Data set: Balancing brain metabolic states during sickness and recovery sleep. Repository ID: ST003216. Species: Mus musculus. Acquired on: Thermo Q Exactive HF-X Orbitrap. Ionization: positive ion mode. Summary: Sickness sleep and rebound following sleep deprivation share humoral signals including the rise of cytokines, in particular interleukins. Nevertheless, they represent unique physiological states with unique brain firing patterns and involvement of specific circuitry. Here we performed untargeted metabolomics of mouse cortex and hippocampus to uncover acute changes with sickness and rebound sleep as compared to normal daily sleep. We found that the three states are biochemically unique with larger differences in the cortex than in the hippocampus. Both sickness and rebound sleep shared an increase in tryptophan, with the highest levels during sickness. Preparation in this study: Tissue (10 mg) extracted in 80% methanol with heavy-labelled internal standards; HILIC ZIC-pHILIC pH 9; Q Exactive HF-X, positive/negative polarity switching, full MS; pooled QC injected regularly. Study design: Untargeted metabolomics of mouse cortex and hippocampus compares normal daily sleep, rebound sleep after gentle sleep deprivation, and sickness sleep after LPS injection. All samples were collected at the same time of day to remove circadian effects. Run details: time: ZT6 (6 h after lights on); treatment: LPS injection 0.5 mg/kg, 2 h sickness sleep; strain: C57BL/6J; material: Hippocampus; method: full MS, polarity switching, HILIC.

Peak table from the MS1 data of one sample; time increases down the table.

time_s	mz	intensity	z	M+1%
99	188.164	4.5e6	-	-
99	502.292	3.7e6	1	37
99	284.308	3.2e6	-	-
99	230.211	3.1e6	1	15
99	482.323	2.6e6	1	27
99	214.180	2.1e6	-	-
99	200.164	1.4e6	-	-
99	530.324	1.2e6	-	-
99	292.175	1.0e6	-	-
99	466.329	9.4e5	-	-
99	115.075	6.9e5	-	-
99	502.280	5.6e5	-	-
99	790.537	5.2e5	-	-
99	476.306	5.2e5	-	-
100	480.308	3.1e6	1	30
100	97.065	9.7e5	-	-
100	432.280	8.6e5	-	-
100	747.608	5.3e5	-	-
100	728.558	5.1e5	-	-
100	318.190	4.6e5	-	-
100	99.044	4.6e5	-	-
101	284.310	1.7e6	-	-
101	458.234	1.4e6	-	-
101	580.360	1.0e6	1	37
101	332.279	5.5e5	-	-
101	149.117	4.6e5	-	-
102	448.341	1.8e6	1	45
102	550.386	1.5e6	1	50
102	274.201	1.4e6	-	-
102	186.149	1.3e6	-	-
102	428.373	1.2e6	-	-
102	438.297	8.8e5	-	-
102	123.080	8.0e5	-	-
102	74.060	6.2e5	-	-
102	140.011	6.1e5	-	-
102	109.065	5.0e5	-	-
103	172.133	5.1e6	1	8
103	156.138	4.4e6	-	-
103	568.339	3.6e6	1	31
103	220.109	3.4e6	-	-
103	284.320	1.1e6	-	-
103	546.355	6.9e5	-	-
103	480.344	6.2e5	-	-
105	122.096	1.9e6	-	-
105	424.342	1.6e6	-	-
105	344.227	1.6e6	-	-
105	388.254	1.1e6	-	-
105	193.133	7.5e5	-	-
105	260.222	7.1e5	-	-
105	360.060	6.7e5	-	-
105	101.060	5.2e5	-	-
106	256.131	3.2e6	-	-
106	184.073	2.6e6	-	-
106	98.071	1.8e6	-	-
106	165.113	1.2e6	-	-
106	510.355	1.1e6	-	-
106	230.248	8.5e5	-	-
106	292.211	7.6e5	-	-
106	108.081	5.2e5	-	-
106	130.587	4.8e5	-	-
106	212.164	4.6e5	-	-
106	216.159	4.4e5	-	-
107	206.175	3.5e6	-	-
107	494.324	3.2e6	1	28
107	520.339	3.0e6	1	28
107	124.083	1.7e6	-	-
107	300.201	1.7e6	-	-
107	346.222	1.4e6	-	-
107	232.190	1.1e6	-	-
107	283.175	9.8e5	-	-
107	517.429	9.0e5	-	-
107	482.360	8.0e5	-	-
107	253.154	7.3e5	-	-
107	165.031	6.8e5	-	-
107	198.149	6.3e5	-	-
107	508.375	6.3e5	-	-
107	371.326	6.0e5	-	-
107	104.107	5.8e5	-	-
107	518.321	5.4e5	-	-
107	167.107	4.9e5	-	-
107	131.091	4.5e5	-	-
107	141.091	4.0e5	-	-
108	370.295	3.5e6	-	-
108	239.149	3.3e6	-	-
108	185.128	2.0e6	-	-
108	238.120	1.9e6	-	-
108	116.107	1.8e6	-	-
108	256.175	1.6e6	-	-
108	313.175	7.9e5	-	-
108	158.117	6.2e5	-	-
109	195.123	4.5e6	-	-
109	344.279	4.2e6	-	-
109	200.145	3.2e6	-	-
109	176.128	2.6e6	-	-
109	166.097	2.5e6	-	-
109	176.037	2.3e6	-	-
109	170.117	2.1e6	-	-
109	98.096	1.8e6	-	-
109	343.295	1.8e6	-	-
109	172.097	1.6e6	-	-
109	168.123	1.4e6	-	-
109	188.128	1.4e6	-	-
109	356.183	1.4e6	-	-
109	151.097	1.3e6	-	-
109	193.157	1.2e6	-	-
109	160.097	1.1e6	-	-
109	126.055	1.1e6	-	-
109	188.092	8.3e5	-	-
109	174.112	7.1e5	-	-
109	227.127	7.0e5	-	-
109	142.086	5.9e5	-	-
109	186.112	5.0e5	-	-
109	95.060	5.0e5	-	-
110	248.222	2.9e6	-	-
110	204.053	2.3e6	-	-
110	195.088	1.6e6	-	-
110	141.066	9.5e5	-	-
110	116.070	6.9e5	-	-
110	308.091	4.2e5	-	-
111	194.117	2.2e6	-	-
111	232.154	1.5e6	-	-
111	239.106	1.3e6	-	-
111	212.089	1.1e6	-	-
111	129.091	4.2e5	-	-
112	369.351	1.2e6	-	-
112	196.080	1.1e6	-	-
112	212.087	7.8e5	-	-
112	168.069	5.1e5	-	-
114	130.050	1.5e6	-	-
114	125.036	1.3e6	-	-
114	213.095	1.1e6	-	-
114	387.357	5.9e5	-	-
114	244.118	5.1e5	-	-
114	462.378	3.6e5	-	-
114	198.953	3.4e5	-	-
114	521.216	3.0e5	-	-
114	419.315	2.5e5	-	-
114	410.040	2.5e5	-	-
115	224.128	3.4e6	1	11
115	176.971	3.0e6	-	-
115	315.158	1.1e6	-	-
115	101.071	1.1e6	-	-
115	139.050	9.1e5	-	-
115	213.092	4.1e5	-	-
115	554.381	3.3e5	-	-
116	210.134	5.3e6	1	8
116	423.182	1.3e6	-	-
116	190.050	5.7e5	-	-
116	445.164	4.0e5	-	-
117	234.077	3.3e6	1	6
117	284.331	6.1e5	-	-
117	382.300	3.2e5	-	-
117	120.065	3.1e5	-	-
117	464.143	2.8e5	-	-
118	119.085	3.2e6	-	-
118	86.060	1.5e6	-	-
118	212.090	1.2e6	-	-
118	212.119	9.8e5	-	-
118	222.112	2.7e5	-	-
119	122.081	2.1e6	-	-
119	314.146	3.7e5	-	-
120	79.021	3.9e5	-	-
121	250.051	1.1e6	-	-
123	212.069	8.8e5	-	-
125	144.982	3.6e6	-	-
125	212.121	5.2e5	-	-
125	280.162	3.0e5	-	-
125	446.119	2.9e5	-	-
125	117.091	2.4e5	-	-
126	184.169	2.4e6	1	11
127	123.066	3.4e5	-	-
128	124.097	1.8e6	-	-
130	193.163	3.1e6	-	-
131	212.090	4.7e5	-	-
131	123.044	4.2e5	-	-
131	463.145	3.2e5	-	-
131	123.052	3.1e5	-	-
131	249.185	2.7e5	-	-
131	192.165	2.7e5	-	-
134	233.915	6.4e5	-	-
134	212.120	3.2e5	-	-
134	220.182	2.6e5	-	-
135	146.980	3.2e6	1	5
135	235.913	5.4e5	-	-
136	219.174	3.5e5	-	-
136	123.045	3.4e5	-	-
137	124.087	2.5e6	-	-
138	212.090	3.3e5	-	-
139	222.052	5.0e6	1	7
139	210.149	3.3e5	-	-
140	145.985	2.7e5	-	-
147	76.039	3.3e5	-	-
152	123.066	5.8e5	-	-
152	124.052	4.4e5	-	-
153	135.101	2.7e6	-	-
153	123.052	5.4e5	-	-
154	517.429	9.4e5	-	-
155	544.456	1.7e6	1	33
155	663.453	5.6e5	-	-
155	328.256	2.9e5	-	-
